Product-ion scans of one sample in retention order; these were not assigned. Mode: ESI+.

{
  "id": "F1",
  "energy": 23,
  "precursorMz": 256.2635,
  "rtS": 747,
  "mz": [256.1852,256.2632],
  "intensity": [9,1000]
}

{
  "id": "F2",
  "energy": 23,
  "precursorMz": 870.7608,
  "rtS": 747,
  "mz": [251.2373,253.2527,332.3213,569.5374,570.5496,571.5534,578.5234,582.5498,583.5532,584.5649,585.5687,596.5651,597.5688,599.5002,600.5046,870.7601],
  "intensity": [10,7,9,11,58,79,7,464,694,183,232,63,96,10,26,1000]
}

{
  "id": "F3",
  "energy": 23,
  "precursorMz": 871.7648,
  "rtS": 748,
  "mz": [95.0858,569.5375,570.5483,571.5535,571.6064,572.5562,578.5256,579.5272,582.5502,583.5535,584.5576,585.5690,586.5723,596.5683,597.5695,598.5726,599.5009,600.5052,601.5074,602.5201,871.7643],
  "intensity": [7,9,20,53,5,42,6,6,164,463,423,169,126,21,56,48,6,12,16,6,1000]
}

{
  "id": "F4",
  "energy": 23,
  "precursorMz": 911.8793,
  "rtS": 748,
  "mz": [131.0438,165.0298,202.0888,459.8309,843.7422],
  "intensity": [567,593,881,485,1000]
}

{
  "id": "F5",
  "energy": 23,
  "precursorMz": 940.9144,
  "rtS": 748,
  "mz": [154.0354,280.9755,296.6897,339.2897,601.5215,603.5370,615.5353,629.5515,636.3270,641.5498,643.5684,655.5645,872.7660,873.0918,917.2031],
  "intensity": [114,118,122,134,208,350,282,379,127,1000,129,235,315,156,131]
}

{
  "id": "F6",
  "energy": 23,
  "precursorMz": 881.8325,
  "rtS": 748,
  "mz": [251.2367,332.3213,344.3193,568.5345,570.5483,580.5340,582.5500,583.5514,584.5667,594.5499,595.5532,596.5654,597.4835,597.5687,599.5007,608.5655,610.5820,611.5002,613.5173,625.5181,850.8083],
  "intensity": [54,68,32,106,69,90,635,41,144,898,35,1000,41,46,130,110,69,64,52,51,40]
}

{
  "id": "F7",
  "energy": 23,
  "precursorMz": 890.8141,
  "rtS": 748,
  "mz": [102.1279,178.9908,300.3569,397.0620,564.5086,577.5201,578.5223,589.5177,591.5345,592.4779,592.5383,603.5338,604.5387,605.5479,606.5562,617.5450,618.4946,618.5563],
  "intensity": [49,26,25,26,37,97,291,34,492,50,1000,274,631,79,223,48,40,151]
}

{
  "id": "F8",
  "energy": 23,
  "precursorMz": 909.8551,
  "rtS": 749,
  "mz": [152.1141,274.9727,583.5497,584.5601,594.5515,595.5534,596.5572,597.5681,598.5709,605.5417,608.5636,609.5682,610.5714,621.5688,622.5738,623.5840,624.5871,626.5222,627.5231,641.5374,650.5208],
  "intensity": [76,86,126,147,143,517,535,449,328,125,247,817,1000,298,609,616,535,143,196,131,77]
}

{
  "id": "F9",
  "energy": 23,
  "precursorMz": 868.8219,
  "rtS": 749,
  "mz": [251.2375,253.2529,331.3138,332.3207,566.5187,567.5270,568.5318,569.5391,570.5505,577.5201,578.5229,579.5274,580.5311,581.5424,582.5496,583.5585,584.5071,584.5656,587.5038,593.5421,594.5464,595.5554,596.5663,599.4990,601.5141,613.5150],
  "intensity": [14,12,11,12,18,36,61,78,94,18,41,126,188,687,1000,218,21,347,16,27,34,71,95,68,22,18]
}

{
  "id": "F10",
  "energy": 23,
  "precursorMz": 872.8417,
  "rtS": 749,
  "mz": [161.1635,275.8062,325.6711,329.1004,571.5538,572.5573,573.4859,573.5585,575.5027,576.5047,577.5170,582.5502,583.5533,584.5574,585.5609,586.5721,587.5764,597.5672,598.5716,599.5026,599.5735,600.5059,601.5117,602.5125,604.5297,614.8207,730.3476],
  "intensity": [55,48,48,45,103,95,48,97,852,124,77,115,601,976,1000,438,293,115,174,510,171,122,76,99,60,44,45]
}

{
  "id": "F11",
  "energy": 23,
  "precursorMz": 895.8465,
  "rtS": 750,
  "mz": [95.0855,253.2527,265.2530,568.5363,577.5184,580.5348,582.5496,583.5539,594.5496,596.5651,597.4919,597.5686,598.4902,599.5023,600.5048,607.5557,608.5651,609.5677,610.5809,611.5861,613.5153,622.5809,624.5967,625.5192],
  "intensity": [14,12,14,46,13,14,481,15,55,1000,18,42,28,72,21,12,852,23,390,12,23,88,19,14]
}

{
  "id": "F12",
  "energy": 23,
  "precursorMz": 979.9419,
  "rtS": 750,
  "mz": [102.1276,132.0516,162.0545,181.8833,217.8708,339.1141,351.8539,598.0552,778.7289,895.7704],
  "intensity": [1000,14,15,15,15,14,14,14,15,16]
}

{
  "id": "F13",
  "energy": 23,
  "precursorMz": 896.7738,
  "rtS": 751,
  "mz": [95.0856,109.1011,253.2523,265.2523,568.5325,569.5377,581.5399,582.5498,583.5532,592.5364,594.5494,595.5519,596.5654,597.5689,599.5027,600.5068,601.5161,608.5008,608.5653,609.5688,610.5805,611.5850,614.5212,622.5808,623.5848,626.5219,628.5368,896.7760],
  "intensity": [7,6,6,10,7,14,10,132,199,6,17,31,266,426,113,8,13,7,205,367,107,177,18,16,23,10,7,1000]
}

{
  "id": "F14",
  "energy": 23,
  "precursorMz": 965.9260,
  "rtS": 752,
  "mz": [102.1277,151.8647,167.9327,170.8797,635.4355,815.4651,897.7797,897.8824,907.7743,908.7744,949.4996],
  "intensity": [1000,145,165,142,178,158,792,174,520,172,163]
}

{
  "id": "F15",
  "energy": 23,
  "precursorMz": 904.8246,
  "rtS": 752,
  "mz": [102.1278,265.2523,576.5073,577.5151,578.5231,579.5282,580.5354,589.5169,590.5228,591.5284,592.5380,593.5411,601.5192,602.5218,603.5300,604.5374,605.5414,606.5511,607.5568,615.5327,616.5378,617.5425,618.5539,619.5565,630.5534,631.5580,633.5726,887.8000],
  "intensity": [73,40,32,52,70,85,30,38,174,244,205,235,53,146,354,867,1000,136,152,36,202,341,279,404,74,70,46,42]
}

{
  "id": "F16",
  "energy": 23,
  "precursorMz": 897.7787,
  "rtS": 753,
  "mz": [581.5400,582.5502,583.5535,584.5569,595.5534,596.5641,597.5690,598.5721,599.5032,600.5065,601.5158,602.5199,608.5660,609.5689,610.5728,611.5847,612.5876,614.5178,615.5235,623.5858,624.5887,626.5171,627.5258,897.7800],
  "intensity": [5,29,94,65,17,88,213,198,33,53,17,11,60,172,181,79,84,8,12,12,16,7,5,1000]
}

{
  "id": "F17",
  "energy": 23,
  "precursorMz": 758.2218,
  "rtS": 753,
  "mz": [149.0452,167.0557,184.0736,221.0843,225.0432,239.0947,265.7414,281.0505,295.1037,299.0617,341.0193,355.0698,359.0284,369.1206,415.0368,429.0892,503.1072,758.2227],
  "intensity": [124,139,151,161,84,163,33,331,51,1000,110,465,408,50,396,586,516,63]
}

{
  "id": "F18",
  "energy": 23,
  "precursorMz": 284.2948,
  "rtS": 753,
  "mz": [284.2946],
  "intensity": [1000]
}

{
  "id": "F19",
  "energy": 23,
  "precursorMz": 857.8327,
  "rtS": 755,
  "mz": [556.5345,565.5186,570.5498,571.5530,579.5325,584.5655,585.5678,587.5002,601.5163],
  "intensity": [16,27,1000,29,17,415,10,68,45]
}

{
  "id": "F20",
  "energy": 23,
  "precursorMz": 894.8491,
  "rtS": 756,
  "mz": [97.1011,102.1279,577.5193,578.5233,579.5264,580.5313,581.5421,582.5492,584.5663,592.5380,593.5427,594.5479,595.5567,596.5657,597.4867,599.5037,605.5416,606.5472,607.5576,608.5649,609.5704,610.5814,613.5147,620.5641,622.5800,623.5035,625.5170,627.5361],
  "intensity": [43,50,52,48,62,156,250,444,71,71,242,199,426,819,238,245,91,206,644,1000,316,529,123,44,110,46,129,49]
}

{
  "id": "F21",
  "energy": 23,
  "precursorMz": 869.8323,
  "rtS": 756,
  "mz": [114.1152,203.7991,322.2269,332.3208,369.2375,568.5376,570.5485,582.5497,583.5536,584.5649,596.5642,599.4998],
  "intensity": [29,31,26,53,28,50,99,1000,39,535,63,96]
}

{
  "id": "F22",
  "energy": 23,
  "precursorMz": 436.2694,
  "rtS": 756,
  "mz": [59.9913,78.0817,146.1318,146.9614],
  "intensity": [961,994,949,1000]
}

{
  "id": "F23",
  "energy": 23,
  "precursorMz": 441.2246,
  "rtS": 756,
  "mz": [99.9857,168.8315,303.7608,441.2245],
  "intensity": [8,9,7,1000]
}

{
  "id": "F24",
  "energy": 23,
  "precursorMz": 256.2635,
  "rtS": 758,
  "mz": [256.1861,256.2633],
  "intensity": [7,1000]
}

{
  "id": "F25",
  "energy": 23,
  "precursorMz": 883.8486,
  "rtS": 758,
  "mz": [570.5496,582.5494,584.5654,585.5684,596.5651,597.5683,598.5811,601.5162,610.5811,613.5159],
  "intensity": [68,70,368,14,1000,40,44,14,62,34]
}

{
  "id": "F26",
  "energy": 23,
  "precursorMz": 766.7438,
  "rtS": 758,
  "mz": [102.1278,103.1309,126.8531,129.0280,154.1732,158.9976,184.0734,185.0768,202.0657,374.4297,582.5511,613.2585,727.7962],
  "intensity": [180,83,62,67,58,68,1000,75,127,75,83,62,75]
}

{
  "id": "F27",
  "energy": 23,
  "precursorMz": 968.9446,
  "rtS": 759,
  "mz": [102.1277,103.1310,177.1640,259.2422,647.5024,730.3522,883.7723,884.7794,900.8046],
  "intensity": [1000,96,10,80,33,11,79,23,13]
}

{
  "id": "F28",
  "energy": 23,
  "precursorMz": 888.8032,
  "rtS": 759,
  "mz": [596.5651,606.5461,618.5471,888.8035],
  "intensity": [9,17,33,1000]
}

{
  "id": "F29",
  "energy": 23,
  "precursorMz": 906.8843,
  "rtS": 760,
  "mz": [102.1277,105.1167,134.8277,221.0845,355.0707,429.0891,430.0901,541.7170,584.5690,605.5442,606.5530,619.5548,620.5693,622.7589,898.0793],
  "intensity": [1000,17,13,23,38,24,19,18,32,15,27,18,31,13,14]
}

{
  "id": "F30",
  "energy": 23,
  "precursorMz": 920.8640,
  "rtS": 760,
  "mz": [102.0497,102.1279,128.0876,202.0657,524.9754,582.5510,594.8878,606.5471,607.5565,608.5661,620.5566,621.5726,622.5807,633.5757,634.5806,635.5892,636.5963,703.9785,781.5829,794.6490],
  "intensity": [224,873,217,497,275,211,243,250,753,926,330,943,932,354,827,526,1000,245,234,221]
}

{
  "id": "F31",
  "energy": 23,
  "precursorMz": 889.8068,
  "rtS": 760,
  "mz": [577.5176,579.5369,591.5353,597.5702,603.5359,605.5497,606.5459,607.5495,618.5464,619.5506,889.8073],
  "intensity": [13,9,13,9,26,17,5,6,14,22,1000]
}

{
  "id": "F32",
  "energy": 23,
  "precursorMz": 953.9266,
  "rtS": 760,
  "mz": [102.1278,348.8647,655.5665,885.7791,886.7921],
  "intensity": [255,75,152,1000,114]
}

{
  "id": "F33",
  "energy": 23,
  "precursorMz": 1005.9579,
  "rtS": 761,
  "mz": [110.9972,311.9801,412.3069,774.2194],
  "intensity": [899,839,886,1000]
}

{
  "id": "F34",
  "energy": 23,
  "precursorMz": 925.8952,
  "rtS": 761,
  "mz": [116.8709,177.0574,394.8525,857.7587],
  "intensity": [270,219,245,1000]
}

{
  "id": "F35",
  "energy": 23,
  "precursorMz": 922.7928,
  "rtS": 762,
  "mz": [102.1277,195.1054,252.2406,426.6656,533.1156,577.5551,582.5486,583.5523,595.5530,596.5673,597.5688,608.5656,609.5689,610.5800,611.5847,621.5695,622.5821,623.5304,623.5850,625.5164,626.5210,634.5802,635.5848,636.5959,637.6000,640.5353,648.5963,922.7917],
  "intensity": [14,6,7,7,8,12,11,14,15,16,17,66,94,21,36,10,59,7,70,9,14,42,62,46,77,14,7,1000]
}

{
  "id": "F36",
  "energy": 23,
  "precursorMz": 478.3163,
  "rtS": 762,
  "mz": [98.8979,104.1044,126.0540,156.9667,179.8670],
  "intensity": [846,1000,1000,895,967]
}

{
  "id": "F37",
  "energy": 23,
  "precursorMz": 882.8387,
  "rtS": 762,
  "mz": [107.8670,183.8983,257.0829,267.2652,331.6917,567.5165,569.5372,570.5490,579.5282,580.5331,581.5416,582.5489,583.5566,584.5657,591.5314,592.5370,593.5420,594.5447,595.5571,596.5652,597.5697,598.5804,599.5007,601.5165,608.5589,609.5731,610.5809,613.5167],
  "intensity": [16,16,17,19,19,21,43,76,40,25,105,211,269,336,52,38,146,191,527,1000,46,62,46,80,52,37,45,144]
}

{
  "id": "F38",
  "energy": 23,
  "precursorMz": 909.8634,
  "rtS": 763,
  "mz": [102.1278,568.5339,582.4935,582.5506,594.5514,596.5656,597.5674,605.5434,608.5652,610.5810,613.5156,622.5811,623.5846,624.5969,627.5309,636.5984,638.6100,639.5367],
  "intensity": [33,60,20,325,77,812,35,19,128,804,30,1000,31,351,66,91,20,27]
}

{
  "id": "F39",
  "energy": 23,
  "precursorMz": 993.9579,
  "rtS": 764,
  "mz": [105.0750,176.1960,283.2706,345.2595,351.2448,441.2950,878.6049,909.7894],
  "intensity": [420,406,423,389,415,437,417,1000]
}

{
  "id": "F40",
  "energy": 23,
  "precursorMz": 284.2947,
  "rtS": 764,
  "mz": [284.2945],
  "intensity": [1000]
}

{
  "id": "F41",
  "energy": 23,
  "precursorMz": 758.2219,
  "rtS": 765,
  "mz": [91.0572,115.1544,149.0452,167.0557,184.0735,221.0850,225.0431,239.0951,281.0503,295.1038,299.0616,300.0634,341.0198,355.0699,359.0281,415.0363,417.7652,429.0891,468.4255,498.0121,503.1065,504.1120,693.0076,758.2242],
  "intensity": [38,34,61,68,135,141,78,224,234,103,1000,33,100,403,369,339,33,474,32,33,479,37,34,55]
}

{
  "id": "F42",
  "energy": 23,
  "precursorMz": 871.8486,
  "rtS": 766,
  "mz": [253.2525,570.5497,575.5017,579.5341,583.5562,584.5654,585.5695,598.5804,601.5160],
  "intensity": [10,38,12,17,15,1000,33,38,66]
}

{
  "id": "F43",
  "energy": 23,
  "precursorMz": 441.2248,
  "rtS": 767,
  "mz": [69.0420,175.8244,383.3803,439.3710,441.2245],
  "intensity": [6,7,7,7,1000]
}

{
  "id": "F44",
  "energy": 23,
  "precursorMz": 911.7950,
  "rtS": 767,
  "mz": [279.2674,582.5460,584.5566,595.5527,596.5646,597.5691,598.5724,606.5535,608.5649,609.5695,610.5804,611.5842,612.5879,614.5193,615.5240,622.5787,623.5255,623.5850,624.5889,625.6038,626.6039,627.5294,628.5336,629.5413,637.6031,853.7640,911.7953],
  "intensity": [6,6,9,11,32,76,59,5,8,14,31,73,50,6,6,23,6,73,67,22,19,9,6,9,5,10,1000]
}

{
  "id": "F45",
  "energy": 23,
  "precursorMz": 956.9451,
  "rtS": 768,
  "mz": [102.1276,103.1310,112.9424,139.9019,176.2108,202.0656,202.0888,430.8224,494.2686,656.5736,760.1652,871.7723,872.7823,955.0212],
  "intensity": [1000,101,12,11,13,16,20,11,12,13,16,155,41,12]
}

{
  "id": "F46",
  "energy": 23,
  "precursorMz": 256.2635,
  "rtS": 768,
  "mz": [256.1864,256.2632],
  "intensity": [8,1000]
}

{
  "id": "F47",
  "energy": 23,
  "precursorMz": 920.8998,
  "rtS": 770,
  "mz": [102.1276],
  "intensity": [1000]
}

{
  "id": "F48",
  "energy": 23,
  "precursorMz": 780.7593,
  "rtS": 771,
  "mz": [116.9747,118.9925,184.0736,267.9424,311.7182,320.2703,349.7032,545.1360,612.9202,740.8796],
  "intensity": [417,493,1000,422,503,442,382,458,503,571]
}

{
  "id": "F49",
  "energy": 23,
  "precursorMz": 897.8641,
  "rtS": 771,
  "mz": [253.2512,570.5508,582.5501,584.5658,596.5656,596.6251,598.5807,599.5023,600.5057,601.5172,602.5227,610.5811,611.5823,612.5987,624.5956,627.5311],
  "intensity": [11,52,124,345,251,15,185,79,118,81,19,1000,29,76,93,46]
}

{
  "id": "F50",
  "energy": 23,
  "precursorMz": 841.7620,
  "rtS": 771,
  "mz": [841.7615],
  "intensity": [1000]
}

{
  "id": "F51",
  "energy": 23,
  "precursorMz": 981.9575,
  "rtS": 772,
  "mz": [165.1849,190.9630,288.2297,300.3277,408.9109,520.5831,552.5323,897.7859,924.8197,943.0848],
  "intensity": [444,499,461,519,515,491,552,1000,487,733]
}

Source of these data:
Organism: Homo sapiens
Instrument: Thermo Orbitrap Exploris 240
Run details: material: cultured fibroblast cells; strain: HFF-hTERT fibroblasts; treatment: HCMV infection (TB40/E-GFP); time: 72 hours post infection; chromatography: Reversed phase; Phenomenex Kinetex C18 (100 x 2.1mm,2.6um)
Title: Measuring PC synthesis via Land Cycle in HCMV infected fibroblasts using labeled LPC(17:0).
